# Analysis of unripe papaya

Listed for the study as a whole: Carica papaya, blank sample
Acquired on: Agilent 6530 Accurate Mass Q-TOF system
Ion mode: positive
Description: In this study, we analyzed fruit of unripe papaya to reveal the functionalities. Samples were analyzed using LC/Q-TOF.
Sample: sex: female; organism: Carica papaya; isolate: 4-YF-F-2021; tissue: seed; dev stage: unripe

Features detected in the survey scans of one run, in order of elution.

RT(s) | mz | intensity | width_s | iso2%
1760 | 537.878 | 1.9e3 | 7 | -
1761 | 537.375 | 3.3e3 | 6 | -
1767 | 515.865 | 3.1e3 | 7 | -
1768 | 111.010 | 1.3e3 | 40 | -
1769 | 200.199 | 2.4e3 | 6 | -
1769 | 435.249 | 1.3e3 | 3 | -
1770 | 417.239 | 1.2e3 | 4 | -
1771 | 435.249 | 1.5e3 | 9 | -
1772 | 228.194 | 1.6e3 | 22 | -
1773 | 230.245 | 1.2e3 | 11 | -
1773 | 253.179 | 2.4e3 | 6 | -
1773 | 449.324 | 1.3e3 | 3 | -
1773 | 417.236 | 1.4e3 | 8 | -
1776 | 112.006 | 1.4e3 | 24 | -
1777 | 172.096 | 1.3e3 | 18 | -
1777 | 168.049 | 2.0e3 | 69 | -
1777 | 112.004 | 1.2e3 | 2 | -
1781 | 270.172 | 1.2e3 | 1 | -
1781 | 440.812 | 1.5e3 | 5 | -
1781 | 320.241 | 1.2e3 | 5 | -
1782 | 199.167 | 1.8e3 | 22 | -
1784 | 219.193 | 3.7e3 | 7 | -
1784 | 236.220 | 1.9e3 | 7 | -
1786 | 493.346 | 1.2e3 | 3 | -
1786 | 419.307 | 1.5e3 | 9 | -
1787 | 836.588 | 1.9e3 | 7 | -
1787 | 434.318 | 1.2e3 | 18 | -
1787 | 418.798 | 1.6e3 | 5 | -
1788 | 268.161 | 2.0e3 | 6 | -
1789 | 284.184 | 2.5e3 | 6 | -
1790 | 197.094 | 1.4e3 | 6 | -
1790 | 59.053 | 1.2e3 | 10 | -
1791 | 396.782 | 1.5e3 | 2 | -
1791 | 396.786 | 1.6e3 | 3 | -
1792 | 172.097 | 1.4e3 | 11 | -
1794 | 396.783 | 1.9e3 | 4 | -
1795 | 240.132 | 1.3e3 | 2 | -
1796 | 493.352 | 1.2e3 | 10 | -
1797 | 449.827 | 1.4e3 | 16 | -
1798 | 749.540 | 3.4e3 | 7 | -
1798 | 168.051 | 1.4e3 | 1 | -
1798 | 374.772 | 1.3e3 | 4 | -
1798 | 383.787 | 1.6e3 | 3 | -
1798 | 111.010 | 1.3e3 | 16 | -
1799 | 117.091 | 1.3e3 | 19 | -
1799 | 383.285 | 3.1e3 | 7 | -
1799 | 405.798 | 1.5e3 | 5 | -
1800 | 149.022 | 1.3e3 | 10 | -
1800 | 270.169 | 1.4e3 | 28 | -
1801 | 240.130 | 1.4e3 | 10 | -
1801 | 193.143 | 1.3e3 | 2 | -
1801 | 143.000 | 1.2e3 | 11 | -
1803 | 437.370 | 1.3e3 | 6 | -
1803 | 427.809 | 1.2e3 | 4 | -
1803 | 228.194 | 1.7e3 | 24 | -
1804 | 286.235 | 1.2e3 | 7 | -
1804 | 237.183 | 1.4e3 | 6 | -
1806 | 425.207 | 1.2e3 | 6 | -
1807 | 419.300 | 2.1e3 | 6 | -
1808 | 355.225 | 1.6e3 | 6 | -
1809 | 229.142 | 2.9e3 | 7 | -
1811 | 228.195 | 1.7e3 | 6 | -
1811 | 304.297 | 1.2e3 | 14 | -
1813 | 471.336 | 1.4e3 | 9 | -
1813 | 386.194 | 1.3e3 | 5 | -
1814 | 114.090 | 2.2e3 | 28 | -
1814 | 172.096 | 1.4e3 | 5 | -
1814 | 59.052 | 1.3e3 | 4 | -
1818 | 534.360 | 1.2e3 | 5 | -
1818 | 539.317 | 1.1e3 | 4 | -
1819 | 427.310 | 1.7e3 | 4 | -
1820 | 270.167 | 1.2e3 | 2 | -
1820 | 199.169 | 1.2e3 | 5 | -
1821 | 84.959 | 1.1e3 | 10 | -
1821 | 267.171 | 2.4e3 | 7 | -
1822 | 270.170 | 1.2e3 | 3 | -
1823 | 427.313 | 1.4e3 | 7 | -
1823 | 172.095 | 1.5e3 | 6 | -
1826 | 117.091 | 1.2e3 | 11 | -
1828 | 660.484 | 1.3e3 | 11 | -
1829 | 228.194 | 2.1e3 | 35 | -
1829 | 304.296 | 1.4e3 | 25 | -
1829 | 199.168 | 1.2e3 | 9 | -
1835 | 280.233 | 1.7e3 | 6 | -
1835 | 141.957 | 1.1e3 | 33 | -
1836 | 316.280 | 1.9e3 | 5 | -
1836 | 168.051 | 1.4e3 | 7 | -
1836 | 240.128 | 1.2e3 | 3 | -
1837 | 59.053 | 1.2e3 | 24 | -
1837 | 270.170 | 1.3e3 | 5 | -
1837 | 391.281 | 1.2e3 | 5 | -
1839 | 172.096 | 1.6e3 | 20 | -
1840 | 117.091 | 1.3e3 | 7 | -
1841 | 405.297 | 1.5e3 | 29 | -
1842 | 366.332 | 1.3e3 | 5 | -
1842 | 168.047 | 1.2e3 | 5 | -
1842 | 485.373 | 1.8e3 | 5 | -
1843 | 441.354 | 3.6e3 | 7 | -
1844 | 168.049 | 1.5e3 | 22 | -
1845 | 219.177 | 1.6e3 | 3 | -
